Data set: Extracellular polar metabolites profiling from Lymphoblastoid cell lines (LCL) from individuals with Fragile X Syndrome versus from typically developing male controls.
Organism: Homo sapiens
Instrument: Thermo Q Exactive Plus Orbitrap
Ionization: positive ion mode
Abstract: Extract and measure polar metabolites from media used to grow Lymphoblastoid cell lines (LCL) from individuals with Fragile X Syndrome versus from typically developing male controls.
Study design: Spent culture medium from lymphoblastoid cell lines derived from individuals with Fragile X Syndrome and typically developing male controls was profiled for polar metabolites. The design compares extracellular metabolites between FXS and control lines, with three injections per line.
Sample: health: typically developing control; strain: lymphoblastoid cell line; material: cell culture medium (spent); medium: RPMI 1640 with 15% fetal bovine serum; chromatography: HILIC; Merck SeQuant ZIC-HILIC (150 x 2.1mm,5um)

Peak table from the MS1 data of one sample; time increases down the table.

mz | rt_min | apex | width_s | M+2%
154.134 | 5.59 | 5.4e4 | 10 | -
156.149 | 5.62 | 1.4e5 | 77 | -
151.144 | 5.62 | 1.4e5 | 7 | -
275.109 | 5.62 | 1.2e5 | 8 | -
270.017 | 5.62 | 9.2e4 | 7 | -
71.069 | 5.62 | 6.5e4 | 30 | -
140.985 | 5.64 | 4.1e5 | 33 | -
85.029 | 5.64 | 2.1e5 | 24 | -
174.112 | 5.64 | 1.7e5 | 25 | -
132.116 | 5.64 | 1.7e5 | 18 | -
249.084 | 5.64 | 1.0e5 | 7 | -
184.206 | 5.64 | 9.3e4 | 10 | -
269.020 | 5.64 | 8.1e4 | 11 | -
190.050 | 5.64 | 7.5e4 | 14 | -
160.097 | 5.67 | 3.9e5 | 17 | -
227.102 | 5.67 | 2.8e5 | 27 | -
319.059 | 5.67 | 1.8e5 | 14 | -
210.079 | 5.67 | 1.4e5 | 23 | -
360.085 | 5.67 | 1.4e5 | 13 | -
616.383 | 5.67 | 7.7e4 | 20 | -
317.064 | 5.69 | 3.3e5 | 20 | -
268.022 | 5.69 | 2.6e5 | 13 | -
86.088 | 5.69 | 2.4e5 | 13 | -
86.071 | 5.69 | 1.8e5 | 14 | -
273.938 | 5.69 | 1.5e5 | 8 | -
86.122 | 5.69 | 1.4e5 | 26 | -
79.042 | 5.71 | 3.9e5 | 23 | -
321.111 | 5.71 | 3.7e5 | 8 | -
325.038 | 5.71 | 3.3e5 | 21 | -
86.105 | 5.71 | 2.5e5 | 14 | -
358.090 | 5.71 | 2.4e5 | 21 | -
307.043 | 5.71 | 1.9e5 | 11 | -
97.040 | 5.71 | 1.8e5 | 7 | -
181.053 | 5.71 | 1.3e5 | 10 | -
239.106 | 5.71 | 1.3e5 | 16 | -
341.041 | 5.71 | 1.1e5 | 17 | -
215.040 | 5.71 | 1.1e5 | 17 | -
110.097 | 5.71 | 9.2e4 | 37 | -
303.056 | 5.74 | 1.4e5 | 17 | -
97.065 | 5.74 | 8.6e4 | 11 | -
132.094 | 5.76 | 2.9e5 | 8 | -
288.191 | 5.76 | 1.6e5 | 21 | -
358.998 | 5.76 | 1.4e5 | 10 | -
359.054 | 5.76 | 1.1e5 | 10 | -
118.044 | 5.78 | 4.3e5 | 18 | -
337.072 | 5.78 | 3.0e5 | 11 | -
357.002 | 5.78 | 2.9e5 | 8 | -
133.108 | 5.78 | 2.8e5 | 8 | -
82.066 | 5.78 | 1.7e5 | 24 | -
339.067 | 5.78 | 1.5e5 | 10 | -
74.098 | 5.78 | 1.5e5 | 8 | -
97.055 | 5.78 | 9.2e4 | 20 | -
86.100 | 5.81 | 4.3e5 | 14 | -
132.109 | 5.81 | 3.4e5 | 14 | -
355.028 | 5.81 | 2.8e5 | 11 | -
151.056 | 5.81 | 2.3e5 | 14 | -
280.139 | 5.83 | 3.1e5 | 24 | -
176.139 | 5.83 | 2.4e5 | 16 | -
199.015 | 5.83 | 1.6e5 | 116 | -
105.001 | 5.83 | 9.8e4 | 9 | -
192.102 | 5.83 | 8.1e4 | 18 | -
273.121 | 5.85 | 4.1e5 | 13 | -
151.058 | 5.85 | 3.5e5 | 11 | -
203.014 | 5.85 | 2.6e5 | 14 | -
262.128 | 5.85 | 2.6e5 | 11 | -
105.037 | 5.85 | 1.7e5 | 14 | -
312.110 | 5.85 | 1.7e5 | 20 | -
175.071 | 5.85 | 1.5e5 | 9 | -
334.092 | 5.85 | 1.0e5 | 11 | -
252.048 | 5.85 | 8.3e4 | 14 | -
144.081 | 5.88 | 4.9e5 | 14 | -
227.079 | 5.88 | 4.3e5 | 13 | -
126.066 | 5.88 | 3.2e5 | 20 | -
170.060 | 5.88 | 2.3e5 | 14 | -
377.010 | 5.88 | 2.3e5 | 13 | -
276.107 | 5.88 | 1.9e5 | 14 | -
432.049 | 5.88 | 1.6e5 | 13 | -
132.081 | 5.90 | 3.7e5 | 16 | -
118.068 | 5.90 | 3.7e5 | 14 | -
81.045 | 5.90 | 3.6e5 | 207 | -
118.106 | 5.90 | 3.0e5 | 14 | -
247.004 | 5.90 | 2.0e5 | 16 | -
284.331 | 5.90 | 1.1e5 | 11 | -
157.133 | 5.92 | 3.8e5 | 102 | -
248.149 | 5.92 | 3.0e5 | 14 | -
130.065 | 5.92 | 2.9e5 | 20 | -
194.022 | 5.92 | 2.4e5 | 9 | -
302.121 | 5.92 | 1.7e5 | 9 | -
531.350 | 5.92 | 1.3e5 | 42 | -
243.053 | 5.92 | 6.9e4 | 6 | -
249.061 | 5.95 | 5.0e5 | 16 | -
189.087 | 5.95 | 1.6e5 | 14 | -
166.107 | 5.95 | 1.6e5 | 10 | -
708.510 | 5.95 | 1.5e5 | 58 | -
445.164 | 5.95 | 1.0e5 | 11 | -
236.072 | 5.95 | 9.6e4 | 14 | -
100.051 | 5.97 | 2.0e5 | 23 | -
299.121 | 5.97 | 1.5e5 | 10 | -
170.096 | 5.97 | 1.2e5 | 16 | -
174.131 | 5.97 | 8.5e4 | 7 | -
81.070 | 5.97 | 7.7e4 | 46 | -
228.232 | 5.97 | 7.4e4 | 19 | -
156.077 | 6.00 | 8.0e4 | 26 | -
183.149 | 6.00 | 7.9e4 | 53 | -
474.312 | 6.00 | 4.7e4 | 10 | -
196.097 | 6.02 | 4.9e5 | 19 | -
258.108 | 6.02 | 2.7e5 | 20 | -
175.086 | 6.02 | 1.2e5 | 23 | -
170.970 | 6.02 | 1.2e5 | 9 | -
213.123 | 6.02 | 7.7e4 | 13 | -
759.220 | 6.02 | 6.6e4 | 12 | -
173.165 | 6.02 | 6.3e4 | 35 | -
72.045 | 6.02 | 5.5e4 | 30 | -
319.136 | 6.02 | 4.9e4 | 10 | -
234.144 | 6.02 | 4.5e4 | 9 | -
191.081 | 6.02 | 4.5e4 | 13 | -
164.107 | 6.02 | 3.5e4 | 23 | -
157.076 | 6.04 | 4.5e5 | 23 | -
129.066 | 6.04 | 1.5e5 | 13 | -
163.112 | 6.04 | 5.0e4 | 14 | -
342.319 | 6.04 | 4.9e4 | 26 | -
242.158 | 6.04 | 4.0e4 | 23 | -
187.057 | 6.04 | 3.8e4 | 9 | -
150.091 | 6.04 | 3.4e4 | 7 | -
119.016 | 6.07 | 2.3e5 | 13 | -
110.097 | 6.07 | 8.9e4 | 33 | -
334.222 | 6.07 | 8.6e4 | 19 | -
113.112 | 6.07 | 6.2e4 | 6 | -
684.201 | 6.07 | 5.8e4 | 43 | -
303.166 | 6.07 | 5.3e4 | 10 | -
184.072 | 6.07 | 4.7e4 | 14 | -
170.154 | 6.07 | 4.4e4 | 12 | -
267.078 | 6.07 | 4.4e4 | 17 | -
160.108 | 6.09 | 3.1e5 | 14 | -
199.063 | 6.09 | 1.3e5 | 13 | -
141.983 | 6.09 | 1.0e5 | 50 | -
200.103 | 6.09 | 6.0e4 | 10 | -
186.076 | 6.12 | 2.6e5 | 22 | -
145.076 | 6.12 | 1.5e5 | 32 | -
220.011 | 6.12 | 1.1e5 | 16 | -
267.155 | 6.12 | 1.1e5 | 20 | -
126.055 | 6.12 | 1.0e5 | 39 | -
502.315 | 6.12 | 9.7e4 | 23 | -
169.097 | 6.12 | 7.0e4 | 19 | -
298.166 | 6.12 | 6.1e4 | 7 | -
221.095 | 6.12 | 6.0e4 | 7 | -
182.081 | 6.12 | 5.3e4 | 19 | -
188.092 | 6.12 | 5.2e4 | 30 | -
107.061 | 6.12 | 4.7e4 | 39 | -
161.092 | 6.12 | 4.4e4 | 14 | -
221.045 | 6.12 | 4.2e4 | 10 | -
178.035 | 6.12 | 3.6e4 | 7 | -
190.050 | 6.12 | 3.3e4 | 14 | -
266.074 | 6.14 | 4.5e5 | 17 | -
113.071 | 6.14 | 1.5e5 | 79 | -
241.993 | 6.14 | 6.0e4 | 10 | -
182.092 | 6.14 | 5.3e4 | 22 | -
186.061 | 6.14 | 5.2e4 | 12 | -
133.079 | 6.14 | 4.9e4 | 38 | -
222.007 | 6.14 | 4.6e4 | 9 | -
170.129 | 6.14 | 3.4e4 | 13 | -
86.098 | 6.14 | 3.3e4 | 12 | -
204.087 | 6.16 | 4.4e5 | 22 | -
178.086 | 6.16 | 3.5e5 | 14 | -
244.092 | 6.16 | 3.3e5 | 14 | -
222.097 | 6.16 | 2.5e5 | 19 | -
144.065 | 6.16 | 1.8e5 | 22 | -
173.071 | 6.16 | 1.7e5 | 27 | -
169.076 | 6.16 | 1.6e5 | 27 | -
157.061 | 6.16 | 1.5e5 | 16 | -
179.126 | 6.16 | 9.4e4 | 48 | -
186.112 | 6.16 | 7.8e4 | 23 | -
147.076 | 6.16 | 7.1e4 | 32 | -
150.077 | 6.16 | 6.9e4 | 23 | -
175.090 | 6.16 | 5.1e4 | 38 | -
240.959 | 6.16 | 4.3e4 | 12 | -
184.889 | 6.16 | 4.2e4 | 20 | -
155.047 | 6.16 | 2.9e4 | 10 | -
136.087 | 6.19 | 1.5e5 | 59 | -
129.139 | 6.19 | 1.1e5 | 33 | -
87.044 | 6.19 | 1.0e5 | 16 | -
134.117 | 6.19 | 9.3e4 | 22 | -
168.065 | 6.19 | 8.3e4 | 20 | -
282.048 | 6.19 | 7.2e4 | 14 | -
74.095 | 6.19 | 7.0e4 | 17 | -
133.076 | 6.19 | 7.0e4 | 23 | -
128.107 | 6.19 | 6.7e4 | 43 | -
132.096 | 6.19 | 5.4e4 | 9 | -
283.122 | 6.19 | 5.0e4 | 16 | -
130.154 | 6.19 | 4.6e4 | 10 | -
183.092 | 6.19 | 4.5e4 | 17 | -
103.087 | 6.19 | 4.3e4 | 25 | -
177.113 | 6.19 | 4.0e4 | 10 | -
268.176 | 6.19 | 3.9e4 | 19 | -
111.067 | 6.19 | 3.8e4 | 19 | -
417.376 | 6.21 | 6.1e4 | 46 | -
167.118 | 6.21 | 4.2e4 | 27 | -
187.108 | 6.21 | 3.5e4 | 17 | -
134.106 | 6.21 | 2.9e4 | 12 | -
128.954 | 6.24 | 4.9e5 | 29 | -
83.061 | 6.24 | 4.3e5 | 49 | -
157.988 | 6.24 | 4.2e5 | 85 | -
230.113 | 6.24 | 3.4e5 | 22 | -
261.144 | 6.24 | 1.5e5 | 27 | -
185.165 | 6.24 | 1.2e5 | 76 | -
120.066 | 6.24 | 1.0e5 | 17 | -
246.094 | 6.24 | 9.5e4 | 25 | -
138.066 | 6.24 | 7.2e4 | 45 | -
190.126 | 6.24 | 6.5e4 | 48 | -
132.981 | 6.24 | 5.6e4 | 40 | -
208.133 | 6.24 | 4.0e4 | 14 | -
344.075 | 6.24 | 4.0e4 | 17 | -
117.066 | 6.24 | 3.9e4 | 17 | -
116.107 | 6.26 | 3.8e5 | 52 | -
282.119 | 6.26 | 3.3e5 | 16 | -
122.071 | 6.26 | 2.1e5 | 45 | -
146.980 | 6.26 | 1.7e5 | 25 | -
224.112 | 6.26 | 1.5e5 | 29 | -
226.012 | 6.26 | 1.0e5 | 16 | -
144.927 | 6.26 | 9.4e4 | 26 | -
295.129 | 6.26 | 7.6e4 | 14 | -
113.111 | 6.26 | 6.9e4 | 12 | -
168.077 | 6.26 | 6.7e4 | 25 | -
200.164 | 6.26 | 5.8e4 | 27 | -
237.196 | 6.26 | 5.7e4 | 38 | -
186.185 | 6.26 | 4.8e4 | 22 | -
193.108 | 6.26 | 4.7e4 | 29 | -
184.108 | 6.26 | 4.7e4 | 30 | -
164.082 | 6.26 | 3.7e4 | 12 | -
428.275 | 6.28 | 1.0e5 | 53 | -
252.144 | 6.28 | 5.1e4 | 25 | -
326.378 | 6.28 | 4.6e4 | 25 | -
283.097 | 6.28 | 3.8e4 | 10 | -
155.081 | 6.28 | 3.4e4 | 12 | -
188.128 | 6.31 | 3.9e4 | 17 | -
111.056 | 6.33 | 1.9e5 | 27 | -
131.085 | 6.33 | 1.2e5 | 53 | -
116.962 | 6.33 | 6.7e4 | 42 | -
136.062 | 6.33 | 5.8e4 | 29 | -
98.080 | 6.33 | 4.7e4 | 29 | -
163.133 | 6.33 | 4.4e4 | 10 | -
218.986 | 6.33 | 4.3e4 | 9 | -
134.081 | 6.33 | 3.2e4 | 13 | -
158.129 | 6.36 | 4.2e5 | 23 | -
164.067 | 6.36 | 1.8e5 | 91 | -
162.907 | 6.36 | 5.3e4 | 43 | -
115.087 | 6.38 | 1.1e5 | 29 | -
205.131 | 6.38 | 9.9e4 | 13 | -
129.055 | 6.38 | 6.6e4 | 38 | -
146.165 | 6.38 | 6.5e4 | 42 | -
269.211 | 6.38 | 4.4e4 | 12 | -
106.053 | 6.38 | 4.0e4 | 16 | -
227.114 | 6.38 | 3.9e4 | 13 | -
105.068 | 6.38 | 3.5e4 | 9 | -
113.060 | 6.38 | 3.4e4 | 10 | -
267.058 | 6.41 | 3.2e5 | 16 | -
162.112 | 6.41 | 1.6e5 | 19 | -
197.004 | 6.41 | 1.1e5 | 12 | -
113.112 | 6.41 | 7.1e4 | 27 | -
153.041 | 6.41 | 5.8e4 | 14 | -
236.149 | 6.41 | 5.8e4 | 43 | -
88.079 | 6.41 | 5.8e4 | 32 | -
192.061 | 6.41 | 5.3e4 | 9 | -
152.057 | 6.41 | 4.9e4 | 6 | -
163.042 | 6.41 | 3.9e4 | 9 | -
93.041 | 6.41 | 3.7e4 | 16 | -
88.087 | 6.41 | 3.6e4 | 23 | -
284.196 | 6.43 | 2.6e5 | 50 | -
178.107 | 6.43 | 1.0e5 | 26 | -
519.370 | 6.43 | 8.3e4 | 46 | -
227.086 | 6.43 | 5.7e4 | 14 | -
167.081 | 6.43 | 5.6e4 | 39 | -
221.074 | 6.43 | 5.2e4 | 20 | -
163.123 | 6.43 | 4.2e4 | 10 | -
156.158 | 6.43 | 2.9e4 | 14 | -
89.108 | 6.45 | 1.1e5 | 45 | -
158.081 | 6.45 | 1.1e5 | 17 | -
217.068 | 6.45 | 8.5e4 | 26 | -
88.073 | 6.45 | 7.7e4 | 36 | -
156.113 | 6.45 | 6.3e4 | 27 | -
216.098 | 6.45 | 5.9e4 | 22 | -
200.201 | 6.45 | 5.7e4 | 38 | -
203.052 | 6.45 | 5.1e4 | 19 | -
154.123 | 6.45 | 4.5e4 | 38 | -
188.110 | 6.45 | 4.2e4 | 23 | -
685.202 | 6.45 | 4.1e4 | 17 | -
122.081 | 6.48 | 4.0e5 | 89 | -
257.074 | 6.48 | 4.0e5 | 13 | -
140.118 | 6.48 | 3.8e5 | 20 | -
175.023 | 6.48 | 2.8e5 | 13 | -
127.050 | 6.48 | 2.8e5 | 17 | -
127.087 | 6.48 | 1.5e5 | 102 | -
198.124 | 6.48 | 1.3e5 | 19 | -
273.048 | 6.48 | 8.5e4 | 10 | -
149.060 | 6.48 | 7.7e4 | 48 | -
226.107 | 6.48 | 5.5e4 | 42 | -
159.121 | 6.48 | 5.1e4 | 26 | -
222.108 | 6.48 | 4.8e4 | 7 | -
111.044 | 6.48 | 4.8e4 | 30 | -
240.142 | 6.48 | 4.3e4 | 17 | -
255.111 | 6.48 | 4.1e4 | 14 | -
161.071 | 6.48 | 3.5e4 | 20 | -
159.113 | 6.50 | 2.4e5 | 24 | -
217.154 | 6.50 | 8.4e4 | 14 | -
617.178 | 6.50 | 7.0e4 | 25 | -
125.038 | 6.50 | 7.0e4 | 48 | -
202.042 | 6.50 | 6.9e4 | 16 | -
118.094 | 6.50 | 6.8e4 | 12 | -
298.161 | 6.50 | 5.8e4 | 7 | -
221.092 | 6.50 | 5.1e4 | 7 | -
474.312 | 6.50 | 4.6e4 | 6 | -
133.101 | 6.50 | 3.3e4 | 27 | -
313.066 | 6.53 | 3.1e5 | 13 | -
256.059 | 6.53 | 2.9e5 | 16 | -
72.083 | 6.53 | 1.8e5 | 12 | -
267.173 | 6.53 | 1.7e5 | 53 | -
216.084 | 6.53 | 1.3e5 | 14 | -
405.189 | 6.53 | 1.1e5 | 14 | -
112.076 | 6.53 | 1.1e5 | 48 | -
110.060 | 6.53 | 8.9e4 | 49 | -
246.181 | 6.53 | 6.7e4 | 9 | -
218.138 | 6.53 | 6.5e4 | 32 | -
213.160 | 6.53 | 6.5e4 | 22 | -
758.219 | 6.53 | 6.3e4 | 16 | -
171.033 | 6.53 | 6.0e4 | 12 | -
186.087 | 6.53 | 5.7e4 | 12 | -
169.072 | 6.53 | 5.4e4 | 35 | -
156.006 | 6.53 | 5.0e4 | 14 | -
114.980 | 6.53 | 4.5e4 | 14 | -
193.095 | 6.53 | 3.8e4 | 13 | -
162.050 | 6.55 | 4.2e5 | 16 | -
291.084 | 6.55 | 3.6e5 | 12 | -
72.084 | 6.55 | 1.7e5 | 10 | -
293.080 | 6.55 | 1.6e5 | 10 | -
112.100 | 6.55 | 1.3e5 | 17 | -
315.062 | 6.55 | 1.2e5 | 12 | -
452.127 | 6.55 | 1.2e5 | 12 | -
231.076 | 6.55 | 8.7e4 | 22 | -
301.111 | 6.55 | 7.2e4 | 9 | -
320.142 | 6.55 | 7.1e4 | 9 | -
260.053 | 6.55 | 5.8e4 | 25 | -
222.109 | 6.55 | 5.3e4 | 13 | -
179.093 | 6.55 | 5.1e4 | 36 | -
212.084 | 6.55 | 4.8e4 | 27 | -
304.299 | 6.55 | 4.8e4 | 10 | -
200.128 | 6.55 | 4.7e4 | 17 | -
168.102 | 6.55 | 4.4e4 | 17 | -
215.032 | 6.55 | 3.8e4 | 10 | -
258.054 | 6.57 | 1.1e5 | 16 | -
163.098 | 6.57 | 1.0e5 | 36 | -
307.111 | 6.57 | 7.3e4 | 42 | -
278.123 | 6.57 | 6.7e4 | 16 | -
101.116 | 6.57 | 6.6e4 | 42 | -
113.104 | 6.57 | 6.5e4 | 14 | -
212.212 | 6.57 | 6.1e4 | 43 | -
358.233 | 6.57 | 5.0e4 | 14 | -
198.087 | 6.57 | 3.7e4 | 13 | -
197.128 | 6.57 | 3.7e4 | 13 | -
330.311 | 6.57 | 3.4e4 | 7 | -
190.050 | 6.57 | 3.4e4 | 17 | -
138.091 | 6.60 | 6.5e4 | 13 | -
257.056 | 6.60 | 6.1e4 | 14 | -
118.096 | 6.60 | 5.2e4 | 7 | -
186.124 | 6.60 | 4.6e4 | 13 | -
98.984 | 6.60 | 4.1e4 | 13 | -
89.073 | 6.60 | 3.5e4 | 10 | -
130.123 | 6.62 | 2.0e5 | 108 | -
140.082 | 6.62 | 1.7e5 | 95 | -
165.113 | 6.62 | 7.7e4 | 7 | -
150.102 | 6.62 | 6.7e4 | 39 | -
105.111 | 6.62 | 6.5e4 | 45 | -
75.094 | 6.62 | 4.8e4 | 42 | -
201.160 | 6.62 | 4.0e4 | 7 | -
289.069 | 6.65 | 8.9e4 | 6 | -
311.051 | 6.65 | 7.4e4 | 9 | -
124.076 | 6.65 | 6.6e4 | 39 | -
187.108 | 6.65 | 6.4e4 | 16 | -
326.377 | 6.65 | 5.8e4 | 9 | -
168.138 | 6.65 | 5.3e4 | 40 | -
263.081 | 6.65 | 3.2e4 | 16 | -
155.081 | 6.67 | 1.3e5 | 19 | -
616.175 | 6.67 | 1.2e5 | 23 | -
122.096 | 6.67 | 1.2e5 | 46 | -
185.184 | 6.67 | 8.7e4 | 42 | -
89.060 | 6.67 | 6.4e4 | 43 | -
147.055 | 6.67 | 6.1e4 | 42 | -
147.047 | 6.67 | 4.5e4 | 9 | -
156.149 | 6.69 | 1.5e5 | 89 | -
145.097 | 6.69 | 1.1e5 | 20 | -
309.035 | 6.74 | 2.2e5 | 14 | -
169.017 | 6.74 | 1.5e5 | 13 | -
214.099 | 6.74 | 1.1e5 | 30 | -
134.081 | 6.74 | 1.1e5 | 12 | -
223.048 | 6.74 | 9.7e4 | 7 | -
363.089 | 6.74 | 9.6e4 | 20 | -
160.983 | 6.74 | 8.5e4 | 43 | -
142.142 | 6.74 | 8.0e4 | 48 | -
159.157 | 6.74 | 5.8e4 | 46 | -
138.052 | 6.77 | 4.6e5 | 17 | -
137.107 | 6.77 | 1.3e5 | 82 | -
